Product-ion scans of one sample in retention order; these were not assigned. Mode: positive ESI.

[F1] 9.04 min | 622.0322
(622.028 999)
(619.372 260)
(588.917 67)
(393.988 90)
(392.738 54)
(391.990 71)
(352.814 58)
(338.193 52)
(331.952 81)
(314.981 58)
(287.952 52)
(284.823 60)
(255.004 50)
(244.920 79)
(233.171 52)
(142.956 54)
(131.099 75)
(117.091 48)

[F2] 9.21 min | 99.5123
(99.509 605)
(97.509 119)
(97.009 999)
(90.502 137)
(88.004 345)

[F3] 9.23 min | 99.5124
(98.009 445)
(97.011 999)
(88.007 320)

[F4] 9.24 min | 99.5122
(98.008 264)
(97.011 999)
(88.002 466)

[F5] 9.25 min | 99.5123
(97.993 400)
(97.009 999)
(96.008 400)
(88.005 623)
(83.067 364)
(79.001 388)

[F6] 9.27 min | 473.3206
(473.314 999)
(471.356 174)
(417.259 174)
(402.743 89)
(361.190 648)
(360.777 123)
(350.818 93)
(349.754 96)
(318.949 93)
(312.905 85)
(312.361 85)
(305.130 390)
(278.945 96)
(249.066 386)
(202.007 93)
(163.105 93)
(86.068 81)
(81.986 100)

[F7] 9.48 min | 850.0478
(850.048 401)
(846.590 28)
(808.997 119)
(808.000 999)
(807.883 41)
(693.989 36)
(675.994 27)
(583.980 31)
(551.489 28)
(518.807 27)
(451.960 68)
(367.032 23)
(359.943 51)
(337.954 24)
(246.913 35)
(245.943 33)
(224.162 24)
(216.958 28)

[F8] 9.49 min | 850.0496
(850.052 508)
(825.535 22)
(823.297 24)
(809.003 135)
(808.003 999)
(763.547 23)
(676.989 26)
(675.980 79)
(655.978 27)
(563.957 26)
(524.518 25)
(523.941 28)
(461.977 35)
(451.939 26)
(319.936 26)
(314.277 27)
(245.935 28)
(175.989 24)

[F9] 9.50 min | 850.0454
(850.045 601)
(810.003 28)
(808.997 157)
(807.998 999)
(730.283 28)
(695.991 31)
(675.972 48)
(655.977 31)
(563.975 47)
(543.962 26)
(340.919 27)
(299.927 31)
(266.968 25)
(258.200 32)
(247.929 30)
(246.920 23)
(212.920 23)
(175.988 30)

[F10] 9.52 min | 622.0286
(622.023 999)
(619.365 194)
(619.328 67)
(578.756 91)
(566.867 62)
(564.871 67)
(539.992 106)
(534.677 75)
(385.005 65)
(349.968 104)
(329.963 70)
(308.833 85)
(250.974 60)
(185.948 60)
(172.012 83)
(161.969 60)
(137.010 70)
(90.977 60)

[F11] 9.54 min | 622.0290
(622.031 999)
(620.372 68)
(619.380 348)
(618.878 73)
(580.649 73)
(572.400 70)
(556.662 68)
(555.650 82)
(477.991 87)
(446.718 75)
(441.003 60)
(400.869 87)
(349.967 68)
(332.954 82)
(331.962 131)
(248.046 70)
(206.134 63)
(189.132 65)

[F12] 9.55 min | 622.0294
(622.026 999)
(620.362 162)
(619.359 154)
(600.609 83)
(573.366 50)
(556.643 57)
(552.670 62)
(540.008 50)
(457.988 64)
(413.935 50)
(407.112 57)
(399.009 57)
(395.968 46)
(366.764 66)
(264.953 64)
(243.933 53)
(238.088 44)
(208.905 55)

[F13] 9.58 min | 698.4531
(698.452 999)
(696.479 211)
(695.971 523)
(695.895 29)
(680.573 35)
(615.576 44)
(562.162 29)
(475.281 45)
(473.267 29)
(393.185 29)
(262.245 51)
(258.155 30)
(255.165 28)
(200.122 34)
(184.080 61)
(87.044 265)
(81.031 30)
(80.948 28)

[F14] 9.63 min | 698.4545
(698.451 999)
(696.478 273)
(695.975 286)
(695.007 29)
(680.539 29)
(675.972 23)
(675.443 24)
(646.931 21)
(586.755 23)
(402.764 27)
(316.703 24)
(287.695 22)
(229.143 26)
(217.901 22)
(184.074 83)
(133.983 21)
(127.036 23)
(87.041 47)

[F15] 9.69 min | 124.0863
(124.086 999)
(84.960 126)
(81.070 91)

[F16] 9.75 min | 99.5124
(98.007 418)
(97.011 708)
(89.003 545)
(88.007 999)

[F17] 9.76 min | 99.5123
(99.510 782)
(98.005 261)
(97.511 135)
(97.010 999)

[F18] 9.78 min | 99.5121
(98.003 253)
(97.011 999)
(88.004 179)
(83.993 186)

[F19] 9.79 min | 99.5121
(98.007 216)
(97.009 999)
(88.022 330)
(88.005 546)
(76.935 175)

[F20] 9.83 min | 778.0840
(778.087 523)
(776.508 152)
(776.005 144)
(736.048 184)
(718.994 136)
(694.992 176)
(693.984 999)
(561.967 320)
(542.974 132)
(469.963 128)
(449.944 124)
(429.956 184)
(345.774 140)
(232.923 124)
(215.140 148)
(184.065 200)
(177.140 136)
(117.093 200)

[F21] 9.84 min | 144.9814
(144.981 447)
(136.976 58)
(135.968 126)
(123.963 191)
(122.962 69)
(121.965 999)
(118.983 58)
(118.964 123)
(117.976 83)
(116.975 119)
(102.067 87)

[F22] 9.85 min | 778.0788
(778.085 298)
(736.041 298)
(695.992 99)
(694.974 95)
(693.987 999)
(625.601 121)
(561.979 143)
(423.763 147)
(409.944 114)
(389.119 95)
(388.000 103)
(387.292 110)
(331.234 114)
(320.949 121)
(233.178 228)
(187.149 95)
(175.121 99)
(117.091 103)

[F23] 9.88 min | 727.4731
(727.473 999)
(725.500 182)
(724.984 206)
(724.884 24)
(705.511 26)
(705.479 23)
(704.968 31)
(704.504 24)
(676.472 32)
(673.994 36)
(630.123 23)
(607.986 38)
(531.842 26)
(336.758 29)
(282.193 22)
(184.075 40)
(126.055 31)
(87.045 69)

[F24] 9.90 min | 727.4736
(727.475 999)
(725.827 20)
(725.494 226)
(724.993 294)
(719.735 20)
(704.476 46)
(679.097 22)
(675.943 21)
(533.092 20)
(430.925 20)
(417.243 40)
(320.213 22)
(302.798 22)
(197.104 32)
(190.907 20)
(101.096 22)
(88.046 41)
(87.044 85)

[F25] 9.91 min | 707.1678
(707.166 999)
(704.231 52)
(373.094 65)
(371.106 89)
(359.027 55)
(358.064 60)
(349.269 71)
(301.062 70)
(299.061 84)
(285.009 59)
(256.182 74)
(223.062 67)
(203.122 56)
(195.153 87)
(184.076 86)
(173.992 57)
(117.090 355)
(87.045 230)

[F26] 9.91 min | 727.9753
(727.970 999)
(726.026 50)
(725.991 49)
(725.485 158)
(725.000 274)
(724.742 26)
(705.697 29)
(705.450 36)
(704.445 38)
(681.954 26)
(675.450 45)
(418.251 25)
(399.238 32)
(345.234 46)
(203.122 26)
(184.075 75)
(184.049 28)
(87.043 117)

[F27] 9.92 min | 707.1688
(707.169 999)
(447.127 57)
(431.096 42)
(430.084 43)
(373.099 64)
(372.099 82)
(371.103 128)
(361.024 55)
(299.064 36)
(285.014 47)
(233.173 32)
(225.056 46)
(224.065 33)
(223.061 36)
(190.908 32)
(184.074 111)
(117.090 51)
(87.043 128)

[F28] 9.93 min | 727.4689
(727.470 999)
(725.496 285)
(724.994 337)
(724.936 47)
(723.986 35)
(707.425 44)
(704.478 90)
(700.113 35)
(688.473 38)
(591.383 36)
(481.316 50)
(457.274 51)
(359.209 40)
(261.153 33)
(233.183 39)
(229.100 37)
(184.076 110)
(87.044 109)

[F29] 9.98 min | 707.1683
(707.171 999)
(447.113 72)
(446.124 58)
(445.125 43)
(431.082 42)
(373.100 110)
(372.100 75)
(371.105 65)
(357.073 45)
(356.072 41)
(355.071 40)
(298.078 67)
(285.009 45)
(233.175 52)
(225.045 48)
(223.067 52)
(184.074 55)
(87.041 82)

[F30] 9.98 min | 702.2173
(702.223 210)
(698.954 461)
(698.448 282)
(446.121 314)
(445.121 389)
(429.094 383)
(373.093 294)
(372.098 337)
(371.101 999)
(356.068 248)
(355.069 642)
(300.056 199)
(299.057 631)
(297.081 207)
(285.007 348)
(225.043 357)
(223.061 521)
(184.073 391)

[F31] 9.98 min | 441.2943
(441.296 999)
(416.774 60)
(399.203 57)
(387.233 66)
(383.754 100)
(376.802 146)
(357.805 63)
(354.997 89)
(342.812 77)
(290.784 57)
(285.806 57)
(249.115 69)
(204.049 75)
(190.026 83)
(189.037 80)
(184.897 63)
(171.005 60)
(115.071 75)

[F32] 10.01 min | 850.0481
(850.049 554)
(810.018 29)
(809.010 223)
(808.765 27)
(808.003 999)
(807.856 31)
(805.525 29)
(675.975 104)
(655.976 74)
(441.296 75)
(408.790 25)
(401.974 26)
(320.911 36)
(248.923 26)
(230.927 27)
(228.911 27)
(155.981 30)
(126.086 29)

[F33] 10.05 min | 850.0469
(850.046 552)
(809.993 47)
(809.009 174)
(808.904 40)
(808.001 999)
(675.976 72)
(656.983 36)
(655.986 51)
(649.030 36)
(564.958 39)
(563.975 65)
(543.973 75)
(452.961 39)
(411.939 34)
(384.740 37)
(358.953 32)
(337.950 33)
(246.925 52)

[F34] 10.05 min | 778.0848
(778.085 422)
(774.511 173)
(736.034 221)
(735.920 111)
(693.990 999)
(561.976 104)
(450.954 145)
(441.293 180)
(430.931 135)
(409.939 152)
(389.937 93)
(360.789 111)
(346.779 97)
(276.850 93)
(236.120 100)
(211.081 93)
(184.072 232)
(175.038 86)

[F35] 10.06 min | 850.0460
(850.049 486)
(809.011 156)
(808.928 27)
(808.000 999)
(807.881 35)
(695.986 30)
(676.969 44)
(675.982 84)
(655.975 38)
(598.579 23)
(563.960 37)
(543.959 58)
(441.297 34)
(388.988 23)
(339.938 23)
(299.260 32)
(248.915 30)
(245.937 71)

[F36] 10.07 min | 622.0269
(622.027 999)
(620.368 184)
(619.362 272)
(585.725 49)
(570.275 44)
(541.017 53)
(496.009 48)
(492.023 54)
(402.716 78)
(357.051 53)
(309.953 51)
(291.944 48)
(208.957 48)
(204.969 53)
(190.899 44)
(167.959 46)
(146.063 48)
(80.946 63)

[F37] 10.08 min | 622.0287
(622.033 999)
(620.369 91)
(619.363 320)
(540.002 96)
(477.979 82)
(446.677 68)
(381.893 88)
(352.022 74)
(292.942 68)
(274.933 93)
(269.935 74)
(263.960 68)
(243.936 76)
(242.283 76)
(204.945 71)
(194.125 71)
(191.963 91)
(184.985 85)

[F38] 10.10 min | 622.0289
(622.028 999)
(620.369 103)
(619.373 169)
(602.027 96)
(558.034 82)
(556.531 78)
(540.006 82)
(434.401 64)
(349.971 80)
(341.199 78)
(333.907 73)
(309.945 66)
(293.146 73)
(252.842 78)
(250.910 66)
(247.928 101)
(205.108 71)
(87.041 71)

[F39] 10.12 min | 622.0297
(622.027 999)
(620.371 194)
(619.372 343)
(597.992 67)
(543.831 65)
(540.010 77)
(530.682 57)
(481.209 57)
(475.994 111)
(393.976 77)
(351.963 63)
(335.021 57)
(313.946 54)
(284.817 69)
(247.930 69)
(245.940 85)
(210.076 61)
(104.103 54)

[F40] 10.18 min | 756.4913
(756.496 999)
(754.512 141)
(754.020 195)
(753.549 32)
(734.007 43)
(733.491 51)
(727.217 24)
(711.951 38)
(704.459 29)
(582.906 24)
(581.932 26)
(571.485 24)
(560.762 25)
(337.106 51)
(229.139 27)
(184.079 132)
(119.080 28)
(87.043 78)

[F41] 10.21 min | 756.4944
(756.494 999)
(754.520 339)
(754.018 279)
(753.549 31)
(734.487 40)
(734.009 19)
(733.491 81)
(713.960 24)
(711.957 45)
(669.930 19)
(337.107 26)
(320.221 20)
(287.186 18)
(263.103 19)
(233.175 21)
(184.072 49)
(175.132 21)
(87.043 110)

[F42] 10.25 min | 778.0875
(778.098 268)
(736.032 141)
(694.981 209)
(693.986 999)
(581.983 136)
(546.538 132)
(450.988 132)
(449.961 236)
(447.313 132)
(429.954 223)
(316.174 159)
(313.196 127)
(243.942 127)
(184.887 150)
(184.072 318)
(183.091 150)
(88.047 132)
(80.947 232)

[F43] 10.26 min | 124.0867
(124.087 999)
(102.961 84)

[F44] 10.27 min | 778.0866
(778.087 422)
(736.094 88)
(694.980 88)
(693.997 999)
(581.988 85)
(566.569 94)
(561.962 103)
(541.966 146)
(515.780 79)
(473.299 79)
(467.963 91)
(416.991 134)
(276.738 115)
(251.898 76)
(234.962 91)
(204.156 85)
(200.122 97)
(184.072 149)

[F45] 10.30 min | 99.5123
(97.009 999)
(88.005 271)
(74.935 72)

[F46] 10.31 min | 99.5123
(98.010 141)
(97.010 999)
(96.008 114)
(88.004 241)
(78.997 161)
(74.937 154)

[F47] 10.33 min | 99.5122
(99.512 999)
(98.000 186)
(97.012 796)
(88.003 418)

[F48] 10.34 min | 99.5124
(98.007 412)
(97.010 999)
(92.948 120)
(88.003 188)

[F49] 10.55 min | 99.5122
(99.512 999)
(98.006 90)
(97.009 961)
(92.951 82)

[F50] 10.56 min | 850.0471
(850.048 332)
(847.583 27)
(810.001 33)
(809.000 133)
(808.000 999)
(676.980 36)
(675.989 36)
(655.974 59)
(543.960 50)
(440.009 27)
(435.957 25)
(429.955 29)
(299.929 26)
(263.704 32)
(245.935 28)
(225.926 31)
(216.957 28)
(117.089 26)

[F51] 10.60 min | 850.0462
(850.041 413)
(810.005 55)
(809.003 136)
(807.999 999)
(695.983 43)
(675.986 100)
(655.973 51)
(563.961 52)
(543.951 77)
(471.962 54)
(431.948 41)
(359.949 40)
(349.261 56)
(317.939 49)
(284.817 43)
(248.916 42)
(245.936 50)
(230.925 44)

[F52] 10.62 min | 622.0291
(622.025 999)
(620.389 58)
(620.348 75)
(619.573 62)
(619.366 427)
(618.925 65)
(605.415 51)
(573.371 107)
(412.816 54)
(382.968 52)
(356.959 54)
(285.947 62)
(245.917 56)
(190.907 51)
(184.966 51)
(170.994 54)
(162.909 73)
(100.084 49)

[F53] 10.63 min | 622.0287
(622.030 999)
(620.465 74)
(620.369 226)
(619.364 305)
(573.353 117)
(530.783 97)
(475.958 69)
(470.364 72)
(455.990 74)
(415.965 141)
(349.952 124)
(309.949 77)
(304.746 82)
(284.815 87)
(267.944 92)
(204.977 89)
(199.127 72)
(184.890 99)

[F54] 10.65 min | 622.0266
(622.030 999)
(620.371 106)
(619.367 217)
(619.304 40)
(618.413 50)
(614.334 37)
(472.446 40)
(353.746 48)
(309.955 57)
(307.959 41)
(290.007 48)
(269.939 68)
(190.904 34)
(181.088 42)
(155.026 49)
(141.019 38)
(87.047 53)
(80.949 52)

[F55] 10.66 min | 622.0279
(622.031 999)
(620.366 178)
(619.370 468)
(574.809 58)
(573.358 64)
(477.990 69)
(475.991 51)
(474.867 48)
(454.941 48)
(284.813 115)
(266.025 55)
(245.935 59)
(190.885 75)
(184.072 51)
(181.066 53)
(175.136 50)
(166.991 66)
(155.101 48)

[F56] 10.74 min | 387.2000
(387.200 999)
(385.225 52)
(384.019 49)
(349.288 46)
(341.195 80)
(340.345 63)
(339.334 46)
(338.347 72)
(320.793 57)
(230.989 63)
(230.125 69)
(206.887 46)
(192.031 43)
(168.052 74)
(162.901 52)
(143.957 49)
(127.978 80)
(80.947 112)

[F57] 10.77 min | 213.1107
(213.109 999)
(197.067 94)
(195.960 47)
(195.119 94)
(182.094 98)
(174.955 84)
(130.087 178)
(117.958 87)
(88.079 102)
(80.948 76)

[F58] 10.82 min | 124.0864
(124.087 999)
(115.957 35)

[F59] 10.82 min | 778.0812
(778.087 125)
(774.558 88)
(737.029 107)
(736.028 224)
(693.985 999)
(596.415 127)
(579.996 112)
(541.984 99)
(541.902 83)
(337.227 114)
(258.167 164)
(255.118 81)
(242.928 125)
(184.072 237)
(117.092 117)
(99.079 83)
(87.042 127)
(81.029 122)

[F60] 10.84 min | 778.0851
(778.082 335)
(775.070 174)
(736.043 293)
(724.789 225)
(693.993 999)
(579.992 243)
(561.986 183)
(541.976 197)
(470.984 156)
(443.701 179)
(373.776 220)
(373.240 188)
(287.200 220)
(229.152 220)
(200.120 376)
(190.900 206)
(117.089 174)
(81.032 302)

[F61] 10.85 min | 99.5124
(98.008 136)
(97.009 999)
(96.010 91)
(88.006 131)
(87.039 146)

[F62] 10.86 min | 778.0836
(778.077 125)
(776.233 101)
(736.047 209)
(693.990 999)
(659.723 98)
(637.129 88)
(360.028 98)
(356.078 125)
(319.210 101)
(303.017 96)
(301.064 106)
(299.065 88)
(248.932 93)
(243.943 103)
(233.175 145)
(184.074 312)
(149.055 86)
(87.043 108)

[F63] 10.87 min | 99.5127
(98.009 999)
(97.009 534)
(92.955 500)
(88.004 396)

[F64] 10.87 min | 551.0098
(539.505 612)
(537.978 449)
(537.008 612)
(532.831 500)
(531.009 275)
(528.496 275)
(528.000 999)
(440.980 357)
(386.752 306)
(300.844 285)
(276.842 398)
(271.872 265)
(238.147 387)
(227.933 398)
(201.978 296)
(115.966 285)
(95.009 816)
(87.041 316)

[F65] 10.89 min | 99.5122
(97.053 146)
(97.010 999)
(88.003 591)

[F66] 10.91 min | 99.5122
(98.004 131)
(97.010 999)
(84.935 60)
(83.079 76)

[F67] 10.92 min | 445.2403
(445.237 999)
(443.330 130)
(443.258 113)
(399.231 113)
(341.209 109)
(340.191 105)
(321.138 126)
(302.829 97)
(295.206 164)
(268.964 122)
(239.102 122)
(227.072 160)
(203.091 147)
(190.906 109)
(158.967 113)
(136.991 105)
(117.958 97)
(84.045 134)

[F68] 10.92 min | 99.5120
(97.010 999)
(96.989 210)
(92.945 76)
(89.064 134)
(88.004 286)

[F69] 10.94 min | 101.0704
(101.070 999)
(98.006 299)

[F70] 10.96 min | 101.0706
(101.070 999)
(99.007 54)
(98.136 68)
(98.008 270)
(88.999 98)

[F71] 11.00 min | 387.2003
(387.196 999)
(385.280 219)
(385.243 236)
(344.770 78)
(343.203 85)
(339.177 145)
(261.949 95)
(220.842 117)
(202.034 106)
(190.885 99)
(168.074 226)
(163.965 99)
(161.966 88)
(134.039 81)
(122.936 102)
(119.971 67)
(82.942 81)
(80.947 88)

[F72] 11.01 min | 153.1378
(153.137 999)
(136.978 66)
(113.063 72)
(112.053 102)

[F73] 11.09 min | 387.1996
(387.201 999)
(385.310 478)
(385.253 351)
(385.222 144)
(352.277 106)
(348.079 85)
(341.199 216)
(339.335 140)
(284.158 85)
(283.090 80)
(282.802 76)
(251.109 85)
(249.084 114)
(233.173 119)
(182.881 97)
(162.902 93)
(87.059 135)
(82.948 119)

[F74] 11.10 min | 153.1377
(153.138 999)
(124.091 60)
(115.964 80)

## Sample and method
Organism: Mus musculus
Instrument: maXis
Material: fluid
Treatment: saline, no Streptococcus
Data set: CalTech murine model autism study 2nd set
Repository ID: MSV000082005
